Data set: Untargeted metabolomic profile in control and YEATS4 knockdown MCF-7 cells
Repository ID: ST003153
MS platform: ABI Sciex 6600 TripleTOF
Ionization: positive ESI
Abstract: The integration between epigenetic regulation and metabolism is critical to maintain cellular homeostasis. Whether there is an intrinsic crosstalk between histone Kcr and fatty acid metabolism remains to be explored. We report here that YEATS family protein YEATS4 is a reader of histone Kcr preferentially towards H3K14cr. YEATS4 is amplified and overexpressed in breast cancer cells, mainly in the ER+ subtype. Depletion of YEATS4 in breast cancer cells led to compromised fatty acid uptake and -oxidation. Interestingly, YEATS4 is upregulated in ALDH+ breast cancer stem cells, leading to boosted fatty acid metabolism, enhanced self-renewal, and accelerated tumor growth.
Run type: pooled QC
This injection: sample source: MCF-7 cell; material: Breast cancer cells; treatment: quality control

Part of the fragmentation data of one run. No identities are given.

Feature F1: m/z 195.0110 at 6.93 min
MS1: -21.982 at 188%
163.0420 50
135.0156 50
129.1082 50
123.9878 100
109.9219 50
109.0836 50
106.0100 50
98.9866 50
81.0496 50
79.0541 50
70.0685 50
69.0336 50
68.0539 50
45.0350 50

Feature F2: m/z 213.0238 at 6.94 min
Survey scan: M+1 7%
124.9866 28
123.9846 46
122.9976 100
115.0701 44
98.0102 14
97.0290 21
91.0631 35
90.0574 28
88.0600 21
70.0661 77
45.0538 61
44.0511 81
43.0292 14
41.0376 7

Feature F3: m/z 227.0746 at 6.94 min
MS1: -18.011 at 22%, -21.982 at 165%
167.0537 67
145.0132 67
110.0722 67
97.0318 100
96.0473 67
88.0099 33
85.0270 33
84.0463 33
80.0632 33
73.0223 33
70.0720 67
69.0312 33
57.0687 33
47.0730 33

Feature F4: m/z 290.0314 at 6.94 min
254.0098 36
226.0095 27
201.9659 58
200.9825 27
183.9502 100
182.9660 71
175.1267 27
130.0553 18
116.0763 18
114.0712 36
110.0767 18
90.0560 50
76.0408 18
44.0501 45

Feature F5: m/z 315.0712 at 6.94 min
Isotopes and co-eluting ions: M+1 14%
130.0553 5
129.1002 5
127.0517 5
117.0656 5
115.0520 5
114.0562 23
103.0516 5
97.0304 100
96.0459 27
86.0238 5
84.0823 5
75.0586 8
70.0661 13
69.0336 5

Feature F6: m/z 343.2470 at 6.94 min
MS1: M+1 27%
246.1294 3
228.0784 3
175.1211 3
167.0574 3
132.0777 16
123.0553 4
114.0427 3
113.0394 5
98.0353 79
97.0304 100
90.0547 3
72.0826 59
70.0685 4

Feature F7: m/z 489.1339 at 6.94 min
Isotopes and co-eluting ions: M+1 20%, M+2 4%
489.1314 5
378.0858 13
360.0760 38
280.1056 3
264.0497 100
226.0919 5
184.0798 29
112.0524 2

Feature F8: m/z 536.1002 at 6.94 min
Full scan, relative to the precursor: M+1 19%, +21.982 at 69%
378.0940 2
360.0787 7
281.0684 5
264.0497 20
212.0489 100
194.0383 3
184.0779 7
114.0682 7
90.0560 2

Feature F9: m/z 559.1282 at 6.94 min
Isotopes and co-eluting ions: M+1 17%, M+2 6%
348.0863 100
212.0469 3
136.0660 41

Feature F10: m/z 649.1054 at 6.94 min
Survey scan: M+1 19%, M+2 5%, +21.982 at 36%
348.0785 64
325.0529 73
227.0862 4
213.0262 30
195.0125 3
136.0660 18
113.0409 3
97.0304 100

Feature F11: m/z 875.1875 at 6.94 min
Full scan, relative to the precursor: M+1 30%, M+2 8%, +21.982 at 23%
735.0670 2
664.1432 100
542.0809 18
524.0730 11
428.0619 2
325.0605 6
227.0734 2
97.0290 4

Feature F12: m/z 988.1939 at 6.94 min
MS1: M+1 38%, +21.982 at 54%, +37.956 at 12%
875.4762 3
664.1359 100
542.0972 13
524.0762 9

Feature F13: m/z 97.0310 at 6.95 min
81.0509 86
75.0976 86
74.9747 86
74.0079 86
73.8847 86
69.0394 100
58.9104 86
56.0340 86
54.9880 86
50.8995 86
47.0084 86
43.0227 86
42.0366 100
41.0087 86

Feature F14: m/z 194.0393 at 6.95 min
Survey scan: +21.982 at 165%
148.0464 36
122.9976 54
114.0682 100
102.0199 18
100.0282 36
96.0569 18
86.9872 18
72.0468 36
70.0685 18
69.0324 18
61.0271 36
60.0833 36
44.0492 91
43.0301 18

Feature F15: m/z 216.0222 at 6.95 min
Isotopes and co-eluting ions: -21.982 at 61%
205.8994 25
198.1000 25
187.8976 25
153.0921 25
136.0578 100
131.1104 25
114.0727 25
109.0631 25
99.0453 25
98.0631 50
91.0349 25
86.9466 50
70.0661 50
44.0492 100

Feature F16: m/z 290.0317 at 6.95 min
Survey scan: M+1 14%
254.0098 55
215.0576 18
200.9745 24
183.9521 86
182.9680 100
157.9731 18
114.0682 24
96.0473 12
90.0547 66
88.0403 12
84.0463 12
72.0862 12
70.0614 12
44.0511 61

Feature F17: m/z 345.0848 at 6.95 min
247.1005 35
230.0714 23
229.0919 5
176.0672 5
173.0943 5
148.0669 5
136.0676 53
123.0600 4
113.0364 9
112.0450 8
98.9880 7
97.0318 100
70.0673 4
69.0347 4

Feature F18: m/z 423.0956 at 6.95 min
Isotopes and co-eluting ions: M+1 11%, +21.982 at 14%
212.0510 100
195.0204 5
194.0403 6
136.0611 2
114.0667 12
98.0339 6
97.0304 3
90.0574 9

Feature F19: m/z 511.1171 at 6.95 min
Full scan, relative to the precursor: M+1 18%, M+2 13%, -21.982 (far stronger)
511.1114 100
452.0484 95
400.0663 27
397.0586 13
340.9910 31
328.0395 38
322.9836 16
286.0356 16
226.9591 55
226.0876 30
212.0530 38
206.0648 80
134.0376 33
86.1008 21

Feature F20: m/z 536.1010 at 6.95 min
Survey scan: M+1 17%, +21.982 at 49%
415.0602 2
281.0590 3
212.0489 100
114.0682 6
90.0560 3

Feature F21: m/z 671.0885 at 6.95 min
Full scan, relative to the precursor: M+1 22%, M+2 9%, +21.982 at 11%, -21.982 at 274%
671.0970 4
348.0837 3
347.0383 100
235.0047 3
212.0510 25

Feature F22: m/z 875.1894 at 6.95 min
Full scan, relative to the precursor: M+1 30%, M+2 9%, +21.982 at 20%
744.0637 3
664.1395 100
662.0767 3
542.0907 24
524.0826 12
428.0531 4
347.0331 11
308.1034 3
232.0881 3
136.0676 3

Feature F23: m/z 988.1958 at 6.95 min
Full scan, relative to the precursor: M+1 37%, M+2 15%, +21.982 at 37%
665.1541 4
664.1468 100
542.0874 15
524.0826 11

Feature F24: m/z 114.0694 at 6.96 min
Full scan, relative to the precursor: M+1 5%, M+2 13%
114.0682 11
77.0391 11
70.0285 11
65.0344 9
58.9946 9
56.9212 9
55.0547 9
52.0205 9
49.9087 9
46.0383 9
45.0472 9
44.0520 100
43.0319 21
41.0403 9

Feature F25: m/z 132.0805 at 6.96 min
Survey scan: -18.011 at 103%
90.0574 10
87.0567 3
86.0617 13
69.0674 3
68.0516 11
62.9301 11
58.0657 5
56.0551 3
47.0122 3
44.0501 100
43.9206 3
43.0301 14
42.0338 4
41.0385 5

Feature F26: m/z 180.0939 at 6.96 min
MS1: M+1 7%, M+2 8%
165.0707 45
163.0707 22
151.0661 18
149.0484 18
139.0643 22
135.0727 79
110.0737 26
108.0601 18
107.0282 100
95.0637 13
93.0465 13
81.0445 13
56.9647 13
45.0369 13

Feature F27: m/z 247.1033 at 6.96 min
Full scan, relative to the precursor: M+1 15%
149.0776 2
148.0669 11
136.0643 100
119.0369 4
84.0463 4

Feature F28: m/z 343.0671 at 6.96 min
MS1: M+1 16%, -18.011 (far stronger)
228.0805 2
175.1230 2
148.0618 14
132.0760 15
130.0537 33
114.0412 5
113.0379 5
102.0582 7
98.0339 100
97.0318 85
90.0600 2
88.0416 21
84.0463 17
72.0838 38

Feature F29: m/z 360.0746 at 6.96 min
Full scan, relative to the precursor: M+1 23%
273.1635 19
264.0451 19
245.1669 19
244.1754 19
184.0779 100
166.0707 19
132.0809 19
116.0717 19
114.0712 19
101.0258 19
98.0353 29
97.0290 99
72.0886 19
70.0661 61

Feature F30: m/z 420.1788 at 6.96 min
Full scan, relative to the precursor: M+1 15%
420.1780 11
258.1207 91
254.9783 2
184.0760 5
125.0023 4
116.0732 4
104.1100 100
97.0332 3
86.0995 2

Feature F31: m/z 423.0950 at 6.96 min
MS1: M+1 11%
363.0074 5
258.1184 6
232.9625 4
212.0510 100
195.0223 8
194.0423 4
136.0709 4
132.0825 3
123.9815 3
114.0682 18
104.1086 4
98.0353 37
97.0304 32
90.0587 15

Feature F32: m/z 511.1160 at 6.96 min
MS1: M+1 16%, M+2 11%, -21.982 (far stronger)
511.1177 95
452.0424 77
400.0719 28
340.9936 25
328.0471 50
322.9886 16
286.0333 24
226.9570 100
226.0898 13
212.0530 23
206.0628 59
134.0359 42
104.1100 22
86.0995 45

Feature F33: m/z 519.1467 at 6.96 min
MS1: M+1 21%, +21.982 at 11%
511.1177 5
452.0335 5
347.0462 23
308.1034 100
233.0697 17
226.9570 5
226.0919 5
212.0489 34
206.0648 5
195.0125 5
179.0578 47
162.0243 11
112.0509 7
76.0211 4

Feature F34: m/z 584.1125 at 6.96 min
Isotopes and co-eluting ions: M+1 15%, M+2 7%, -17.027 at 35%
405.0261 51
307.0460 12
292.9893 9
274.9782 9
227.0734 4
209.0594 3
177.0027 2
97.0318 100

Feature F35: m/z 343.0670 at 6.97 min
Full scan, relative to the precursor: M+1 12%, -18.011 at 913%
185.0593 7
153.0747 4
148.0652 34
136.0430 4
132.0793 11
130.0537 100
113.0364 9
102.0568 30
98.0339 95
97.0304 80
88.0403 66
84.0463 38
72.0814 73
70.0661 6

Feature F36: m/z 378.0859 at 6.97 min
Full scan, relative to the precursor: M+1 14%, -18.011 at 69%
264.0474 77
184.0779 100
179.1143 11
166.0779 11
135.0809 7
134.0994 7
104.1100 4
98.0353 7
97.0318 18
86.1060 4
74.0986 7
72.9959 4
72.0802 11
69.0359 4

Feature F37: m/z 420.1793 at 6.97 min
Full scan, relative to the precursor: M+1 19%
258.1207 89
184.0798 7
125.0007 3
116.0732 12
104.1086 100
97.0277 6
70.0661 3

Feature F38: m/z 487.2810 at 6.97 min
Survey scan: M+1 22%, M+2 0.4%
487.2838 100
470.2457 7
416.2435 15
398.2328 2
326.2017 6
258.1207 5
243.0524 2
237.1446 2
229.1472 1
226.1299 1
212.1472 1
129.1050 1
104.1114 1
70.0673 3

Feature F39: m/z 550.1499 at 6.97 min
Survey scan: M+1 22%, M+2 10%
550.1469 17
487.2807 12
475.1191 29
421.0975 49
318.0723 7
306.0839 9
271.0331 15
245.0701 21
243.0502 28
235.0327 11
231.0509 39
211.0800 12
177.0382 100
136.0430 11

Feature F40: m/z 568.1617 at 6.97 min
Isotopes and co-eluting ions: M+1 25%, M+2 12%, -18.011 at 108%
550.1469 50
475.1222 24
421.1004 93
346.0651 6
318.0723 4
306.0888 18
288.0762 4
271.0354 9
245.0679 12
243.0502 16
235.0241 5
231.0530 30
211.0820 11
177.0401 100

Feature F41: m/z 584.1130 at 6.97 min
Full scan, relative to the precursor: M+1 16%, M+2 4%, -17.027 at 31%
421.1004 3
405.0261 56
307.0460 9
292.9941 8
274.9782 8
227.0734 5
97.0318 100

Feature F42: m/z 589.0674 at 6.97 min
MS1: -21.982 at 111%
427.0070 100
405.0317 12
384.0004 2
347.0357 2
329.0304 5
296.9622 4
200.9406 5
97.0304 11

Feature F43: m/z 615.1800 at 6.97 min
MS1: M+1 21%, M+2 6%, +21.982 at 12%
324.0756 31
112.0539 100

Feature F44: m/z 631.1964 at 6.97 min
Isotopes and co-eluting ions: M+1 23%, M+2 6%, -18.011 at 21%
327.0907 100
324.0731 6
170.0496 2
112.0539 14

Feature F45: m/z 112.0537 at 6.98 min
95.0254 100
94.0456 14
82.0497 14
69.0441 14
68.0168 28
67.0295 28
60.0235 14
56.9117 14
52.0186 42
48.0577 14
42.9067 14
42.0384 14
41.9137 12
40.0159 12

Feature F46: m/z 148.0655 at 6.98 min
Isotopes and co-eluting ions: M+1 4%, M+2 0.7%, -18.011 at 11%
102.0611 3
85.0491 26
84.0463 100
74.0116 3
57.0560 3
56.0499 33
41.0394 14

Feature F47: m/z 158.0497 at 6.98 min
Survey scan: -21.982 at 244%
112.0867 100
95.0500 50
88.0219 50
85.0465 50
84.0502 100
83.0623 50
72.0838 100
70.0673 50
69.0523 50
59.0681 50
56.9669 100
56.0488 50
54.9860 100
50.9276 50

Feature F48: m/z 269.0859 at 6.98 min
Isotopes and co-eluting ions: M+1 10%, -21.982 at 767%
153.0713 67
151.0835 33
150.0247 33
149.0949 33
137.0515 67
136.0432 100
115.0490 33
112.0391 33
107.0603 33
85.0322 33
70.0697 67
67.0571 67
60.0442 33
59.0519 33

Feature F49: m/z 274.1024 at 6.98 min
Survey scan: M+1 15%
154.0483 60
151.0489 60
124.0786 40
122.0628 60
121.0340 100
112.0510 40
102.0625 40
99.0566 40
98.0994 40
96.0474 40
86.0969 40
84.0476 60
82.0675 40
60.0453 40

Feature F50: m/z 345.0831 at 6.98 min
247.1029 55
230.0716 40
229.0942 10
218.0773 6
198.0467 6
192.0546 6
190.0809 8
176.0580 15
173.1055 6
148.0671 18
136.0661 100
112.0421 16
97.0305 6
84.0463 8

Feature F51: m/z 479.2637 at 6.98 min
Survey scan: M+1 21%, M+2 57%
479.2639 100
461.2444 3
359.2261 3
307.1423 5
276.1753 62
259.1561 7
204.0987 3
186.0836 6
148.0619 2
144.0857 2
138.0602 2
136.0661 5
126.0574 2
96.0460 2

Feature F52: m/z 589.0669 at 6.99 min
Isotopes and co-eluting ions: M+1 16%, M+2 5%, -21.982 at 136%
427.0074 100
347.0386 3
329.0332 5
296.9600 4
249.0619 2
200.9408 3

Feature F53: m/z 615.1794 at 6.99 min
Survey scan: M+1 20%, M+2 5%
427.0103 9
324.0759 44
112.0540 100

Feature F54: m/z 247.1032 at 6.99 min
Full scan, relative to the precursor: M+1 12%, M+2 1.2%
230.0801 2
148.0688 8
136.0677 100
119.0385 5
84.0463 4
56.0520 2

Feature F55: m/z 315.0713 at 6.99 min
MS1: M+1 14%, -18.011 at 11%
257.0901 8
182.0492 26
148.0671 8
136.0645 73
114.0608 14
112.0480 5
103.0517 8
97.0291 100
96.0487 10
84.0837 5
83.0380 5
75.0551 5
70.0650 37
56.0520 5

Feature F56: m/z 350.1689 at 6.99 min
158.0510 10
148.0654 70
138.0734 12
137.0729 21
136.0661 100
130.0554 51
102.0568 29
99.0328 3
98.0354 3
97.0319 15
88.0416 18
84.0450 20
70.0297 4
46.0660 38

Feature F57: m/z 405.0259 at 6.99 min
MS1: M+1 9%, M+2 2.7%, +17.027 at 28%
136.0694 2
113.0395 4
97.0305 100
69.0371 2

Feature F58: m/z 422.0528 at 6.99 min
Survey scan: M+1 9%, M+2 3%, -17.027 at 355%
227.0715 3
113.0380 2
97.0319 100

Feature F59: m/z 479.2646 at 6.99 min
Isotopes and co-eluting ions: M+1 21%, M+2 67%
479.2639 100
359.2181 7
276.1799 62
259.1515 9
258.1638 4
227.0800 3
175.1231 5
158.0916 2
144.0739 3
126.0605 4
115.0430 2
113.0440 2
100.0536 2
97.0319 60

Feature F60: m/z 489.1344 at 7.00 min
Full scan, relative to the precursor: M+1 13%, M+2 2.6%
489.1411 4
378.0889 12
360.0763 42
280.1082 3
264.0522 100
226.0942 5
184.0800 33
